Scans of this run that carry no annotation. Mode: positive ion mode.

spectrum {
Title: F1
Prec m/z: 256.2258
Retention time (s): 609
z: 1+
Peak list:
| 81.0697 | 79 |;
| 83.0853 | 52 |;
| 91.0538 | 43 |;
| 95.0851 | 100 |;
| 97.1008 | 73 |;
| 107.0852 | 19 |;
| 109.1006 | 54 |;
| 111.1163 | 44 |;
| 121.1007 | 51 |;
| 123.1162 | 32 |;
| 137.1320 | 18 |;
| 139.1113 | 18 |;
| 147.1161 | 35 |;
| 161.1316 | 18 |;
| 165.1263 | 18 |;
| 203.1785 | 85 |;
| 221.1893 | 48 |;
| 256.2251 | 37 |
}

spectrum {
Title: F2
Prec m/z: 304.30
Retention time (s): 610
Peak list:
| 91.0538 | 53 |;
| 92.0570 | 5 |;
| 105.0330 | 2 |;
| 106.0363 | 2 |;
| 182.1038 | 2 |;
| 212.2362 | 24 |;
| 304.2979 | 100 |
}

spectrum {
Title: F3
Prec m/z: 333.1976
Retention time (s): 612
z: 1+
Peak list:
| 162.0365 | 6 |;
| 288.1762 | 16 |;
| 316.1713 | 100 |;
| 333.1979 | 87 |
}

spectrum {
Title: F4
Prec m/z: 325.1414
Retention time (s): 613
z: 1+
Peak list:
| 167.0846 | 38 |;
| 178.0765 | 4 |;
| 179.0845 | 7 |;
| 195.0793 | 42 |;
| 205.0625 | 5 |;
| 223.0742 | 100 |;
| 233.0584 | 20 |;
| 251.0688 | 99 |;
| 279.0997 | 15 |
}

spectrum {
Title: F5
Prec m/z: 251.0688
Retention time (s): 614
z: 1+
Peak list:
| 95.0483 | 5 |;
| 95.0850 | 6 |;
| 107.0852 | 7 |;
| 121.1007 | 6 |;
| 123.1162 | 5 |;
| 131.0851 | 5 |;
| 135.0797 | 5 |;
| 167.0848 | 98 |;
| 177.0909 | 9 |;
| 178.0770 | 9 |;
| 179.0845 | 7 |;
| 195.0800 | 54 |;
| 195.0985 | 7 |;
| 205.0644 | 6 |;
| 223.0743 | 100 |;
| 233.0585 | 10 |;
| 233.1527 | 20 |;
| 251.0688 | 9 |
}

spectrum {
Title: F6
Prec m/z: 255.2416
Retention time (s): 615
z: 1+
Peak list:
| 130.1583 | 100 |;
| 156.1375 | 12 |;
| 255.2416 | 40 |
}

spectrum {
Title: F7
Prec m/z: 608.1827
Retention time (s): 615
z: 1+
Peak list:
| 91.0538 | 55 |;
| 240.0820 | 6 |;
| 287.1165 | 5 |;
| 289.1318 | 42 |;
| 301.1327 | 3 |;
| 304.0266 | 27 |;
| 320.0965 | 8 |;
| 335.1195 | 100 |
}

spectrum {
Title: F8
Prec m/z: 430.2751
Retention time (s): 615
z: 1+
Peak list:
| 81.0696 | 14 |;
| 83.0852 | 9 |;
| 95.0850 | 12 |;
| 97.1007 | 10 |;
| 107.0850 | 5 |;
| 109.1007 | 10 |;
| 119.0849 | 7 |;
| 121.1007 | 8 |;
| 123.1162 | 6 |;
| 133.1004 | 9 |;
| 135.1161 | 6 |;
| 136.0209 | 100 |;
| 147.1163 | 5 |;
| 149.1319 | 7 |;
| 161.1315 | 6 |;
| 163.1471 | 5 |;
| 245.2251 | 18 |;
| 263.2355 | 15 |
}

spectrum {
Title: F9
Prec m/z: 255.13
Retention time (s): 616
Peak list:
| 130.1584 | 100 |;
| 156.1376 | 11 |
}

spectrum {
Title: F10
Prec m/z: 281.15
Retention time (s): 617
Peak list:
| 175.0746 | 100 |;
| 235.1107 | 5 |;
| 248.1185 | 4 |;
| 263.1417 | 90 |;
| 281.1521 | 53 |
}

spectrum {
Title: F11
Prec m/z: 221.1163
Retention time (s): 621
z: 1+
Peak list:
| 133.1005 | 4 |;
| 137.0591 | 15 |;
| 161.0954 | 100 |;
| 165.0540 | 96 |;
| 175.1110 | 27 |;
| 179.1059 | 75 |;
| 193.1215 | 4 |;
| 203.1057 | 25 |;
| 221.1163 | 89 |
}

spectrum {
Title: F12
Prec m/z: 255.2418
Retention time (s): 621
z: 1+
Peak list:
| 130.1584 | 100 |;
| 156.1376 | 11 |;
| 255.2419 | 40 |
}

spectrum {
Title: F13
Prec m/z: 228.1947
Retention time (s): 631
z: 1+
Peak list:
| 81.0696 | 41 |;
| 83.0853 | 38 |;
| 93.0695 | 13 |;
| 95.0851 | 100 |;
| 97.0643 | 9 |;
| 97.1007 | 31 |;
| 109.1007 | 65 |;
| 111.0799 | 11 |;
| 119.0849 | 19 |;
| 133.1004 | 23 |;
| 135.1161 | 8 |;
| 137.0954 | 9 |;
| 147.1161 | 12 |;
| 151.1474 | 11 |;
| 175.1473 | 78 |;
| 193.1576 | 32 |;
| 211.1682 | 10 |;
| 228.1947 | 14 |
}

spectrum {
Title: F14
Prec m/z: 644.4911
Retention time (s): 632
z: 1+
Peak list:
| 83.0854 | 3 |;
| 85.1010 | 27 |;
| 87.0438 | 8 |;
| 89.0594 | 100 |;
| 97.1009 | 6 |;
| 99.1164 | 4 |;
| 111.1164 | 6 |;
| 117.0905 | 9 |;
| 131.0696 | 3 |;
| 133.0854 | 69 |;
| 177.1115 | 19 |;
| 221.1376 | 5 |;
| 301.2723 | 4 |;
| 459.2784 | 4 |;
| 627.4644 | 7 |;
| 644.4958 | 4 |
}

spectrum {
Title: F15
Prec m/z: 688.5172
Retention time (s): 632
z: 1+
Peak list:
| 83.0852 | 3 |;
| 85.1009 | 25 |;
| 87.0438 | 11 |;
| 89.0594 | 100 |;
| 97.1008 | 5 |;
| 99.1165 | 5 |;
| 111.1163 | 5 |;
| 117.0905 | 9 |;
| 131.0699 | 3 |;
| 133.0853 | 62 |;
| 177.1113 | 20 |;
| 221.1380 | 4 |;
| 257.2457 | 3 |;
| 301.2720 | 5 |;
| 671.4897 | 4 |;
| 688.5190 | 4 |
}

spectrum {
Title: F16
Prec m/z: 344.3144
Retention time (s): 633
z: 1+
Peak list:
| 88.0754 | 100 |;
| 106.0858 | 24 |;
| 283.2616 | 49 |;
| 344.3145 | 42 |
}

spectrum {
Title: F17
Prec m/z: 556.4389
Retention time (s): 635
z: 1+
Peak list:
| 85.1009 | 28 |;
| 87.0437 | 5 |;
| 89.0593 | 100 |;
| 97.1007 | 6 |;
| 99.1164 | 5 |;
| 111.1163 | 7 |;
| 113.1319 | 3 |;
| 117.0904 | 6 |;
| 133.0853 | 71 |;
| 177.1113 | 23 |;
| 221.1373 | 4 |;
| 257.2465 | 4 |;
| 301.2719 | 5 |;
| 371.2258 | 9 |;
| 539.4127 | 13 |
}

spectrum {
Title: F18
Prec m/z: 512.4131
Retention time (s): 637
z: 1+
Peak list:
| 85.1009 | 28 |;
| 87.0437 | 4 |;
| 89.0593 | 100 |;
| 97.1008 | 5 |;
| 99.1163 | 5 |;
| 111.1163 | 5 |;
| 117.0904 | 5 |;
| 133.0853 | 71 |;
| 177.1113 | 21 |;
| 221.1373 | 4 |;
| 257.2462 | 4 |;
| 283.1733 | 3 |;
| 301.2718 | 5 |;
| 327.1996 | 15 |;
| 495.3867 | 21 |
}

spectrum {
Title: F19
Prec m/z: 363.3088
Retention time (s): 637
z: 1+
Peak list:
| 83.0851 | 3 |;
| 85.1009 | 44 |;
| 89.0594 | 100 |;
| 97.1010 | 5 |;
| 107.0698 | 7 |;
| 111.1164 | 3 |;
| 133.0853 | 51 |;
| 151.0959 | 9 |;
| 177.1115 | 11 |;
| 195.1218 | 48 |;
| 303.1365 | 4 |;
| 318.1599 | 8 |;
| 363.3091 | 15 |
}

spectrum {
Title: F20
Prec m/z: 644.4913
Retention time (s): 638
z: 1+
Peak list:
| 85.1009 | 26 |;
| 87.0437 | 10 |;
| 89.0594 | 100 |;
| 97.1007 | 4 |;
| 99.1164 | 6 |;
| 111.1164 | 4 |;
| 117.0905 | 9 |;
| 131.0699 | 4 |;
| 133.0853 | 67 |;
| 169.1945 | 4 |;
| 177.1114 | 20 |;
| 221.1374 | 4 |;
| 257.2465 | 4 |;
| 301.2719 | 4 |;
| 459.2754 | 3 |;
| 627.4649 | 5 |;
| 644.4927 | 4 |
}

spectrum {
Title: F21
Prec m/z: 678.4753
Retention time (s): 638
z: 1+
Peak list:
| 85.1009 | 17 |;
| 87.0438 | 19 |;
| 89.0594 | 100 |;
| 121.0643 | 20 |;
| 131.0697 | 7 |;
| 133.0854 | 67 |;
| 135.0797 | 5 |;
| 147.0798 | 10 |;
| 149.0954 | 10 |;
| 163.1110 | 5 |;
| 165.0905 | 11 |;
| 175.0959 | 5 |;
| 177.1115 | 21 |;
| 209.1165 | 4 |;
| 247.2045 | 20 |;
| 291.2303 | 32 |;
| 335.2569 | 5 |;
| 661.4501 | 5 |
}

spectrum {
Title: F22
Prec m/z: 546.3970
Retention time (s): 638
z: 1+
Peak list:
| 85.1009 | 23 |;
| 87.0438 | 11 |;
| 89.0594 | 100 |;
| 91.0539 | 5 |;
| 93.0695 | 5 |;
| 121.0642 | 37 |;
| 133.0853 | 64 |;
| 147.0798 | 11 |;
| 149.0957 | 5 |;
| 163.1112 | 4 |;
| 165.0904 | 24 |;
| 177.1116 | 16 |;
| 209.1165 | 10 |;
| 247.2046 | 26 |;
| 291.2303 | 31 |;
| 335.2566 | 6 |;
| 403.2307 | 14 |;
| 529.3711 | 14 |
}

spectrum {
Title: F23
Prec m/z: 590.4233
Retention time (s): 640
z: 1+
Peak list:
| 85.1009 | 18 |;
| 87.0438 | 14 |;
| 89.0594 | 100 |;
| 91.0538 | 5 |;
| 121.0642 | 30 |;
| 133.0853 | 73 |;
| 135.0797 | 9 |;
| 147.0798 | 14 |;
| 149.0956 | 15 |;
| 163.1112 | 8 |;
| 165.0904 | 18 |;
| 177.1116 | 19 |;
| 209.1164 | 8 |;
| 247.2045 | 20 |;
| 291.2303 | 42 |;
| 335.2563 | 7 |;
| 447.2572 | 7 |;
| 573.3984 | 15 |
}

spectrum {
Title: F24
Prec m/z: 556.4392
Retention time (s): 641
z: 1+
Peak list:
| 85.1009 | 24 |;
| 87.0438 | 5 |;
| 89.0594 | 100 |;
| 91.0575 | 8 |;
| 97.1007 | 4 |;
| 99.1165 | 4 |;
| 117.0904 | 8 |;
| 133.0853 | 68 |;
| 177.1114 | 21 |;
| 223.0629 | 7 |;
| 225.0421 | 10 |;
| 257.2458 | 5 |;
| 285.0082 | 9 |;
| 299.0602 | 12 |;
| 301.2715 | 5 |;
| 355.0685 | 21 |;
| 371.2261 | 8 |;
| 539.4126 | 10 |
}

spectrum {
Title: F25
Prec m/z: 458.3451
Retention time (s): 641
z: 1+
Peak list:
| 85.1009 | 25 |;
| 87.0438 | 4 |;
| 89.0593 | 90 |;
| 91.0538 | 10 |;
| 93.0695 | 9 |;
| 121.0642 | 88 |;
| 133.0853 | 70 |;
| 147.0797 | 12 |;
| 149.0955 | 4 |;
| 165.0903 | 58 |;
| 177.1115 | 11 |;
| 209.1163 | 24 |;
| 227.1267 | 6 |;
| 247.2044 | 20 |;
| 271.1523 | 5 |;
| 291.2303 | 23 |;
| 315.1786 | 100 |;
| 441.3189 | 24 |
}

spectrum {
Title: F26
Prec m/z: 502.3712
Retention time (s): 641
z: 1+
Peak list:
| 85.1009 | 21 |;
| 87.0438 | 6 |;
| 89.0594 | 100 |;
| 93.0695 | 9 |;
| 121.0642 | 60 |;
| 133.0853 | 72 |;
| 147.0798 | 12 |;
| 149.0954 | 9 |;
| 163.1110 | 6 |;
| 165.0903 | 42 |;
| 177.1115 | 18 |;
| 209.1163 | 15 |;
| 247.2045 | 25 |;
| 271.1527 | 5 |;
| 291.2303 | 41 |;
| 335.2565 | 6 |;
| 359.2050 | 45 |;
| 485.3453 | 27 |
}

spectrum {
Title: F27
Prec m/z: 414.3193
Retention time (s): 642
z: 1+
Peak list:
| 85.1009 | 20 |;
| 89.0594 | 48 |;
| 93.0695 | 8 |;
| 121.0642 | 69 |;
| 133.0853 | 25 |;
| 147.0798 | 6 |;
| 165.0903 | 46 |;
| 177.1114 | 7 |;
| 183.1007 | 5 |;
| 209.1163 | 13 |;
| 247.2046 | 5 |;
| 271.1526 | 100 |;
| 291.2302 | 6 |;
| 397.2930 | 9 |
}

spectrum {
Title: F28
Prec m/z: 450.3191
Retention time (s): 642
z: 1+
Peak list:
| 131.0849 | 3 |;
| 133.0853 | 6 |;
| 159.1161 | 3 |;
| 173.1317 | 100 |;
| 185.1315 | 8 |;
| 255.2094 | 27 |;
| 327.2301 | 19 |
}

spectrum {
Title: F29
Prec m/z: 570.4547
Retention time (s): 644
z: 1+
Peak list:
| 83.0853 | 3 |;
| 85.1009 | 30 |;
| 87.0437 | 6 |;
| 89.0593 | 100 |;
| 97.1008 | 4 |;
| 99.1164 | 3 |;
| 111.1163 | 5 |;
| 117.0904 | 6 |;
| 133.0853 | 72 |;
| 177.1114 | 22 |;
| 221.1374 | 5 |;
| 283.1734 | 4 |;
| 315.2881 | 4 |;
| 371.2259 | 10 |;
| 553.4282 | 13 |;
| 570.4539 | 3 |
}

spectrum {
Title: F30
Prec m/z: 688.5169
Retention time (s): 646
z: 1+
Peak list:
| 85.1009 | 17 |;
| 87.0437 | 9 |;
| 89.0593 | 100 |;
| 97.1007 | 4 |;
| 117.0904 | 9 |;
| 133.0853 | 52 |;
| 177.1113 | 16 |;
| 257.2462 | 6 |;
| 301.2719 | 4 |
}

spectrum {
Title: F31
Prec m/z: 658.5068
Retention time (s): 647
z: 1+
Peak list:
| 85.1009 | 26 |;
| 87.0437 | 9 |;
| 89.0593 | 100 |;
| 97.1008 | 3 |;
| 99.1163 | 3 |;
| 111.1163 | 5 |;
| 117.0904 | 9 |;
| 131.0696 | 3 |;
| 133.0853 | 73 |;
| 177.1113 | 23 |;
| 221.1375 | 4 |;
| 271.2619 | 4 |;
| 315.2879 | 4 |;
| 459.2776 | 3 |;
| 641.4810 | 7 |;
| 658.5073 | 5 |
}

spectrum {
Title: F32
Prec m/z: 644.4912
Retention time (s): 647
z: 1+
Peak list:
| 85.1009 | 16 |;
| 87.0438 | 8 |;
| 89.0593 | 100 |;
| 97.1008 | 4 |;
| 111.1163 | 3 |;
| 117.0904 | 9 |;
| 133.0853 | 54 |;
| 177.1113 | 17 |;
| 257.2462 | 6 |;
| 301.2719 | 4 |;
| 627.4652 | 4 |
}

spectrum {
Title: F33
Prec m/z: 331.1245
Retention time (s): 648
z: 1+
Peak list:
| 91.0538 | 76 |;
| 163.0317 | 11 |;
| 166.0770 | 2 |;
| 181.1003 | 17 |;
| 239.0626 | 18 |;
| 331.1247 | 100 |
}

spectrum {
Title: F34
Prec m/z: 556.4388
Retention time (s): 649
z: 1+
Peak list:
| 85.1009 | 17 |;
| 87.0437 | 5 |;
| 89.0593 | 100 |;
| 97.1007 | 4 |;
| 117.0904 | 6 |;
| 133.0852 | 52 |;
| 177.1113 | 16 |;
| 257.2461 | 7 |;
| 301.2718 | 4 |;
| 371.2259 | 4 |;
| 539.4127 | 6 |
}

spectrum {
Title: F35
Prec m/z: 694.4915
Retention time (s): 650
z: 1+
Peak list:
| 327.0760 | 15 |;
| 383.1390 | 34 |;
| 439.2014 | 59 |;
| 495.2635 | 100 |;
| 551.3259 | 50 |;
| 607.3885 | 49 |;
| 663.4508 | 36 |
}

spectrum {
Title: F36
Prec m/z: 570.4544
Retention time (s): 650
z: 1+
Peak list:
| 85.1009 | 27 |;
| 87.0437 | 5 |;
| 89.0593 | 100 |;
| 97.1007 | 3 |;
| 99.1163 | 4 |;
| 111.1163 | 5 |;
| 113.1319 | 3 |;
| 117.0904 | 7 |;
| 133.0853 | 69 |;
| 177.1113 | 22 |;
| 221.1374 | 5 |;
| 271.2616 | 4 |;
| 283.1732 | 3 |;
| 315.2877 | 4 |;
| 371.2259 | 9 |;
| 553.4282 | 11 |;
| 570.4547 | 3 |
}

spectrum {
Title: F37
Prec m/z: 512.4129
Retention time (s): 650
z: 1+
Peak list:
| 85.1009 | 18 |;
| 87.0437 | 4 |;
| 89.0594 | 100 |;
| 97.1008 | 5 |;
| 111.1163 | 3 |;
| 117.0904 | 5 |;
| 133.0853 | 55 |;
| 177.1113 | 16 |;
| 257.2462 | 7 |;
| 301.2719 | 4 |;
| 327.1996 | 7 |;
| 495.3869 | 11 |
}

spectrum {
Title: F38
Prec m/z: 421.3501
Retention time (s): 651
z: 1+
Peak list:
| 85.1009 | 34 |;
| 89.0594 | 100 |;
| 111.1164 | 3 |;
| 133.0853 | 58 |;
| 151.0958 | 4 |;
| 177.1114 | 9 |;
| 195.1219 | 4 |;
| 239.1479 | 19 |;
| 421.3517 | 4 |
}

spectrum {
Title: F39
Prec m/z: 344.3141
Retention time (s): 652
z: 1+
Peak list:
| 88.0753 | 49 |;
| 106.0857 | 100 |;
| 283.2614 | 19 |;
| 326.3036 | 4 |;
| 344.3143 | 13 |
}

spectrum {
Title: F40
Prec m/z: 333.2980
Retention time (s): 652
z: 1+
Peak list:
| 85.1009 | 54 |;
| 89.0593 | 100 |;
| 99.1163 | 3 |;
| 107.0699 | 6 |;
| 133.0853 | 21 |;
| 151.0958 | 53 |
}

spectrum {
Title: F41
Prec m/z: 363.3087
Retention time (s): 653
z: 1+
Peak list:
| 85.1009 | 17 |;
| 89.0594 | 100 |;
| 107.0698 | 5 |;
| 133.0853 | 35 |;
| 151.0958 | 5 |;
| 177.1114 | 6 |;
| 195.1217 | 18 |;
| 363.3091 | 6 |
}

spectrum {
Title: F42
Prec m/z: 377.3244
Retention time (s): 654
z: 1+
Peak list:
| 85.1009 | 32 |;
| 89.0594 | 100 |;
| 107.0698 | 6 |;
| 133.0853 | 47 |;
| 151.0957 | 7 |;
| 177.1114 | 9 |;
| 195.1217 | 40 |;
| 377.3242 | 11 |
}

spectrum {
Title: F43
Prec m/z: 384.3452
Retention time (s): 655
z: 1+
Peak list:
| 81.0697 | 37 |;
| 83.0853 | 18 |;
| 93.0695 | 7 |;
| 95.0851 | 40 |;
| 97.1008 | 13 |;
| 107.0851 | 8 |;
| 109.1007 | 25 |;
| 111.1162 | 16 |;
| 121.1006 | 10 |;
| 123.1163 | 16 |;
| 135.1164 | 8 |;
| 161.1319 | 8 |;
| 226.1792 | 15 |;
| 228.1950 | 33 |;
| 243.1943 | 9 |;
| 317.2822 | 14 |;
| 335.2928 | 100 |;
| 352.3195 | 60 |
}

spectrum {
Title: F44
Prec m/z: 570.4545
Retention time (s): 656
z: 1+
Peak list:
| 85.1009 | 19 |;
| 87.0436 | 5 |;
| 89.0593 | 100 |;
| 117.0903 | 6 |;
| 133.0853 | 71 |;
| 177.1114 | 26 |;
| 183.2091 | 3 |;
| 221.1375 | 4 |;
| 227.1998 | 6 |;
| 283.1731 | 4 |;
| 315.2872 | 4 |;
| 371.2261 | 13 |;
| 553.4272 | 10 |
}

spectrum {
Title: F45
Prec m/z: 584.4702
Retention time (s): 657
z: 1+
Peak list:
| 83.0853 | 5 |;
| 85.1009 | 32 |;
| 87.0437 | 5 |;
| 89.0594 | 100 |;
| 91.0536 | 4 |;
| 99.1164 | 4 |;
| 113.1323 | 3 |;
| 117.0906 | 6 |;
| 133.0853 | 76 |;
| 177.1114 | 23 |;
| 221.1379 | 5 |;
| 283.1738 | 5 |;
| 327.2000 | 4 |;
| 329.3039 | 3 |;
| 371.2262 | 13 |;
| 567.4445 | 16 |;
| 584.4661 | 3 |
}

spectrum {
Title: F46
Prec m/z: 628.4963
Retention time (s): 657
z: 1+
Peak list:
| 83.0851 | 6 |;
| 85.1009 | 32 |;
| 87.0437 | 8 |;
| 89.0594 | 100 |;
| 91.0537 | 5 |;
| 97.1008 | 4 |;
| 99.1162 | 4 |;
| 111.1163 | 3 |;
| 117.0905 | 7 |;
| 133.0853 | 72 |;
| 177.1113 | 24 |;
| 221.1372 | 5 |;
| 285.2772 | 4 |;
| 329.3040 | 4 |;
| 415.2528 | 6 |;
| 611.4701 | 10 |;
| 628.4954 | 6 |
}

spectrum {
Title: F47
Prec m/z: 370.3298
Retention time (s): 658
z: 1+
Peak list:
| 88.0754 | 48 |;
| 106.0858 | 100 |;
| 309.2771 | 14 |;
| 352.3195 | 4 |;
| 370.3301 | 19 |
}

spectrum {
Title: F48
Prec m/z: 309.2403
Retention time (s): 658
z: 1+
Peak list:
| 79.0541 | 17 |;
| 81.0333 | 12 |;
| 81.0697 | 23 |;
| 93.0695 | 27 |;
| 95.0487 | 22 |;
| 95.0851 | 14 |;
| 97.1007 | 12 |;
| 105.0694 | 16 |;
| 107.0850 | 26 |;
| 125.0955 | 20 |;
| 133.1005 | 17 |;
| 135.1161 | 13 |;
| 147.1161 | 15 |;
| 149.1319 | 12 |;
| 151.1111 | 35 |;
| 161.1318 | 21 |;
| 203.1266 | 14 |;
| 277.2147 | 100 |
}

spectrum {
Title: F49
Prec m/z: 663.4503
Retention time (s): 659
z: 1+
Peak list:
| 327.0764 | 30 |;
| 383.1390 | 46 |;
| 439.2012 | 64 |;
| 495.2635 | 100 |;
| 551.3257 | 45 |;
| 607.3883 | 25 |;
| 663.4509 | 5 |
}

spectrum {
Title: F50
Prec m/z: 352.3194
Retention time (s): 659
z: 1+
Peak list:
| 79.0541 | 7 |;
| 81.0697 | 93 |;
| 83.0853 | 15 |;
| 93.0695 | 9 |;
| 95.0851 | 97 |;
| 97.1007 | 15 |;
| 109.1007 | 64 |;
| 121.1006 | 12 |;
| 123.1162 | 44 |;
| 127.1111 | 10 |;
| 133.1005 | 8 |;
| 135.1161 | 9 |;
| 137.1319 | 19 |;
| 141.1267 | 10 |;
| 161.1318 | 10 |;
| 317.2823 | 15 |;
| 335.2927 | 100 |;
| 352.3197 | 23 |
}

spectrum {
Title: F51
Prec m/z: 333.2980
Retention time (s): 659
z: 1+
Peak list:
| 85.1009 | 30 |;
| 89.0594 | 100 |;
| 107.0697 | 7 |;
| 133.0853 | 19 |;
| 151.0959 | 53 |
}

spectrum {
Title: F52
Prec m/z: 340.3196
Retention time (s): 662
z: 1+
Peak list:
| 81.0697 | 67 |;
| 83.0853 | 70 |;
| 95.0851 | 54 |;
| 97.1008 | 100 |;
| 107.0851 | 19 |;
| 109.1007 | 40 |;
| 111.1163 | 54 |;
| 121.1007 | 21 |;
| 123.1163 | 30 |;
| 125.1320 | 23 |;
| 135.1163 | 20 |;
| 141.1269 | 26 |;
| 147.1164 | 20 |;
| 175.1472 | 17 |;
| 287.2715 | 26 |;
| 305.2819 | 45 |;
| 323.2928 | 19 |;
| 340.3217 | 47 |
}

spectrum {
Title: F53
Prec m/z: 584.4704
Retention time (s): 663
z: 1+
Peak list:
| 83.0854 | 4 |;
| 85.1009 | 22 |;
| 87.0437 | 5 |;
| 89.0593 | 100 |;
| 91.0539 | 10 |;
| 97.1008 | 4 |;
| 99.1164 | 3 |;
| 111.1164 | 3 |;
| 117.0904 | 6 |;
| 133.0853 | 71 |;
| 177.1115 | 23 |;
| 221.1381 | 5 |;
| 283.1732 | 4 |;
| 327.1996 | 3 |;
| 371.2256 | 10 |;
| 567.4446 | 9 |
}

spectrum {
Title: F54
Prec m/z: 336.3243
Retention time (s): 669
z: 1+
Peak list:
| 81.0697 | 85 |;
| 83.0853 | 55 |;
| 93.0695 | 20 |;
| 95.0851 | 100 |;
| 97.1008 | 57 |;
| 107.0851 | 22 |;
| 109.1007 | 70 |;
| 111.1163 | 22 |;
| 121.1006 | 34 |;
| 123.1162 | 37 |;
| 133.1005 | 26 |;
| 135.1162 | 32 |;
| 147.1162 | 21 |;
| 149.1318 | 21 |;
| 161.1317 | 22 |;
| 301.2872 | 54 |;
| 319.2980 | 98 |;
| 336.3245 | 49 |
}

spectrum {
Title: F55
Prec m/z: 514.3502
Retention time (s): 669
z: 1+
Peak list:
| 91.0538 | 7 |;
| 107.0487 | 37 |;
| 149.0591 | 74 |;
| 163.1111 | 12 |;
| 205.1214 | 100 |;
| 219.1735 | 41 |;
| 261.1838 | 4 |;
| 297.1097 | 5 |;
| 329.1371 | 13 |;
| 385.1984 | 3 |;
| 514.3496 | 4 |
}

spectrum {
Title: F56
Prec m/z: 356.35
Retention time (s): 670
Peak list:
| 81.0697 | 29 |;
| 83.0853 | 44 |;
| 85.1010 | 13 |;
| 91.0575 | 31 |;
| 95.0853 | 29 |;
| 97.1008 | 45 |;
| 98.1042 | 15 |;
| 109.1006 | 21 |;
| 111.1164 | 23 |;
| 114.0908 | 13 |;
| 121.1008 | 21 |;
| 135.1161 | 20 |;
| 149.1319 | 12 |;
| 285.0083 | 13 |;
| 286.0087 | 26 |;
| 303.3017 | 29 |;
| 321.3130 | 40 |;
| 338.3400 | 100 |
}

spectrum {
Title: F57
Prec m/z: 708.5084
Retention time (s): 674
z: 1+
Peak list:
| 91.0538 | 3 |;
| 327.0752 | 13 |;
| 383.1379 | 31 |;
| 439.2016 | 55 |;
| 495.2636 | 100 |;
| 551.3261 | 50 |;
| 559.7762 | 3 |;
| 607.3892 | 51 |;
| 663.4522 | 31 |
}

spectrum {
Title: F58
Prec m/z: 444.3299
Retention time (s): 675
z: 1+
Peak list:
| 81.0697 | 28 |;
| 83.0853 | 12 |;
| 86.0598 | 100 |;
| 95.0851 | 34 |;
| 97.1008 | 11 |;
| 107.0851 | 7 |;
| 109.1007 | 22 |;
| 121.1006 | 9 |;
| 123.1161 | 16 |;
| 132.0649 | 50 |;
| 135.1165 | 9 |;
| 137.1319 | 7 |;
| 235.2412 | 10 |;
| 245.2255 | 23 |;
| 263.2359 | 44 |;
| 281.2454 | 8 |;
| 307.2614 | 19 |;
| 426.3201 | 18 |
}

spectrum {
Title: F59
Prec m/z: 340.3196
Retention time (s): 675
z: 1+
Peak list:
| 81.0697 | 45 |;
| 83.0853 | 34 |;
| 95.0851 | 51 |;
| 97.1008 | 32 |;
| 107.0852 | 13 |;
| 109.1007 | 38 |;
| 111.1164 | 16 |;
| 114.0909 | 12 |;
| 121.1006 | 20 |;
| 123.1163 | 23 |;
| 133.1008 | 12 |;
| 135.1162 | 18 |;
| 147.1162 | 13 |;
| 149.1320 | 11 |;
| 287.2720 | 37 |;
| 305.2821 | 100 |;
| 322.3090 | 63 |;
| 340.3199 | 20 |
}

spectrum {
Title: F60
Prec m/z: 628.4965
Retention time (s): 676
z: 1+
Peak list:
| 83.0853 | 5 |;
| 85.1009 | 20 |;
| 87.0438 | 7 |;
| 89.0594 | 100 |;
| 91.0538 | 23 |;
| 97.1008 | 8 |;
| 111.1164 | 7 |;
| 117.0904 | 7 |;
| 133.0853 | 55 |;
| 177.1116 | 20 |;
| 285.2773 | 5 |;
| 611.4742 | 5 |
}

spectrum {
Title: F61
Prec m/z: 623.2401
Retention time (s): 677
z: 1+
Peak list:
| 91.0538 | 100 |;
| 181.1000 | 7 |;
| 198.1271 | 3 |;
| 274.0705 | 7 |;
| 350.2101 | 13 |;
| 426.1565 | 11 |
}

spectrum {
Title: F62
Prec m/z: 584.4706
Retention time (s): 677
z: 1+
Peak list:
| 85.1009 | 14 |;
| 87.0437 | 5 |;
| 89.0594 | 100 |;
| 91.0538 | 16 |;
| 97.1008 | 6 |;
| 117.0905 | 5 |;
| 133.0854 | 52 |;
| 177.1114 | 19 |;
| 236.9808 | 3 |;
| 285.2775 | 7 |;
| 329.3052 | 4 |;
| 371.2261 | 5 |;
| 567.4432 | 5 |
}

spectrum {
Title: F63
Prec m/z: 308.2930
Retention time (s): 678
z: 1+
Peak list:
| 81.0697 | 90 |;
| 83.0853 | 45 |;
| 95.0851 | 83 |;
| 97.1008 | 55 |;
| 107.0848 | 19 |;
| 109.1007 | 63 |;
| 111.1164 | 18 |;
| 114.0907 | 20 |;
| 119.0849 | 18 |;
| 121.1005 | 29 |;
| 123.1161 | 43 |;
| 133.1007 | 22 |;
| 135.1162 | 22 |;
| 149.1321 | 18 |;
| 175.1472 | 21 |;
| 273.2560 | 42 |;
| 291.2668 | 100 |;
| 308.2950 | 54 |
}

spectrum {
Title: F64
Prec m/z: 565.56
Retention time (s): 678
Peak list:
| 91.0538 | 48 |;
| 281.2937 | 34 |;
| 282.2776 | 100 |;
| 299.3040 | 21 |;
| 309.3247 | 29 |;
| 310.3086 | 99 |;
| 327.3354 | 20 |;
| 368.1666 | 12 |;
| 565.5638 | 11 |
}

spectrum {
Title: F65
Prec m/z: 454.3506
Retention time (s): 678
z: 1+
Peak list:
| 97.1007 | 6 |;
| 109.1007 | 10 |;
| 123.1162 | 4 |;
| 125.1319 | 5 |;
| 133.0854 | 4 |;
| 135.1162 | 24 |;
| 149.1320 | 7 |;
| 163.1475 | 12 |;
| 177.1631 | 14 |;
| 189.1630 | 5 |;
| 203.1786 | 8 |;
| 259.2408 | 100 |;
| 331.2615 | 12 |
}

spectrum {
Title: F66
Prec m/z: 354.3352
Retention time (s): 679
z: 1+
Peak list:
| 81.0698 | 36 |;
| 83.0853 | 76 |;
| 91.0535 | 28 |;
| 95.0853 | 56 |;
| 97.1008 | 100 |;
| 103.0751 | 59 |;
| 107.0852 | 17 |;
| 109.1007 | 36 |;
| 111.1163 | 59 |;
| 123.1165 | 18 |;
| 125.1318 | 22 |;
| 133.1004 | 17 |;
| 135.1162 | 22 |;
| 147.1165 | 18 |;
| 149.1319 | 17 |;
| 301.2858 | 17 |;
| 319.2987 | 34 |;
| 354.3344 | 23 |
}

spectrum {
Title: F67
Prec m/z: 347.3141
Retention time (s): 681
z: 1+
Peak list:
| 83.0854 | 4 |;
| 85.1009 | 19 |;
| 89.0594 | 100 |;
| 107.0699 | 4 |;
| 133.0853 | 23 |;
| 151.0960 | 34 |
}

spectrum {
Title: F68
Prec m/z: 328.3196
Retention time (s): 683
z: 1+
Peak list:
| 90.0910 | 100 |;
| 297.2775 | 4 |;
| 310.3089 | 15 |;
| 328.3198 | 27 |
}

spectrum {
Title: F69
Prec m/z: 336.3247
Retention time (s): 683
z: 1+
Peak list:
| 81.0698 | 81 |;
| 83.0853 | 58 |;
| 91.0539 | 64 |;
| 93.0696 | 22 |;
| 95.0852 | 100 |;
| 97.1009 | 48 |;
| 107.0851 | 20 |;
| 109.1008 | 66 |;
| 119.0851 | 18 |;
| 121.1008 | 29 |;
| 123.1164 | 35 |;
| 133.1007 | 25 |;
| 135.1162 | 25 |;
| 149.1319 | 19 |;
| 161.1317 | 21 |;
| 301.2873 | 47 |;
| 319.2984 | 79 |;
| 336.3248 | 38 |
}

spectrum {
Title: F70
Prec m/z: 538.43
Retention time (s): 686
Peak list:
| 91.0536 | 4 |;
| 105.0694 | 12 |;
| 106.0730 | 3 |;
| 233.1539 | 3 |;
| 281.2935 | 27 |;
| 282.2744 | 86 |;
| 282.3025 | 9 |;
| 283.2838 | 100 |;
| 299.3037 | 19 |;
| 300.3071 | 24 |
}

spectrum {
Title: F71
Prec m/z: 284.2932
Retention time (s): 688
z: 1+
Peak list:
| 91.9136 | 7 |;
| 116.9714 | 11 |;
| 176.0290 | 7 |;
| 198.0057 | 7 |;
| 203.9653 | 6 |;
| 284.2934 | 100 |
}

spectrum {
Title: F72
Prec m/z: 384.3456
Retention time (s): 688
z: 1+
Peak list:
| 81.0697 | 16 |;
| 83.0853 | 24 |;
| 95.0851 | 19 |;
| 97.1007 | 26 |;
| 100.0752 | 8 |;
| 109.1007 | 12 |;
| 111.0800 | 8 |;
| 111.1163 | 14 |;
| 114.0908 | 14 |;
| 121.1006 | 12 |;
| 123.1162 | 8 |;
| 128.1064 | 7 |;
| 135.1162 | 15 |;
| 149.1319 | 12 |;
| 163.1475 | 7 |;
| 303.3028 | 19 |;
| 321.3136 | 32 |;
| 338.3400 | 100 |
}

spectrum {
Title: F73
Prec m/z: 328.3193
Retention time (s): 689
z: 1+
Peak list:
| 81.0695 | 9 |;
| 85.1014 | 6 |;
| 91.0538 | 7 |;
| 95.0852 | 11 |;
| 111.1167 | 5 |;
| 113.8888 | 4 |;
| 123.1160 | 4 |;
| 263.2508 | 5 |;
| 264.8702 | 7 |;
| 277.7447 | 4 |;
| 310.3066 | 14 |;
| 311.2922 | 90 |;
| 328.3193 | 100 |
}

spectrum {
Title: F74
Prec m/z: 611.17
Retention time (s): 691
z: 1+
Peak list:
| 91.0536 | 70 |;
| 264.2183 | 5 |;
| 281.2935 | 26 |;
| 282.2767 | 100 |;
| 283.2792 | 8 |;
| 285.0061 | 7 |;
| 299.3045 | 27 |;
| 309.3234 | 23 |;
| 310.3079 | 87 |;
| 311.3126 | 19 |;
| 327.3351 | 9 |;
| 355.0700 | 6 |;
| 565.5653 | 25 |;
| 566.5667 | 8 |
}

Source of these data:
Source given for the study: environmental samples
Instrument: Q Exactive
Preparation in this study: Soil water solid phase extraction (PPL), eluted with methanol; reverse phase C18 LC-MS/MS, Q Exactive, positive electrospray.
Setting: Amazon rain-forest soil
Extract: solid phase extraction (PPL), methanol
Method: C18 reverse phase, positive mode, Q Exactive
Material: soil dissolved organic matter
Project: Soil DOM
Tags: DOM, Dissolved Organic Matter, Environmnetal Metabolomics, Soil
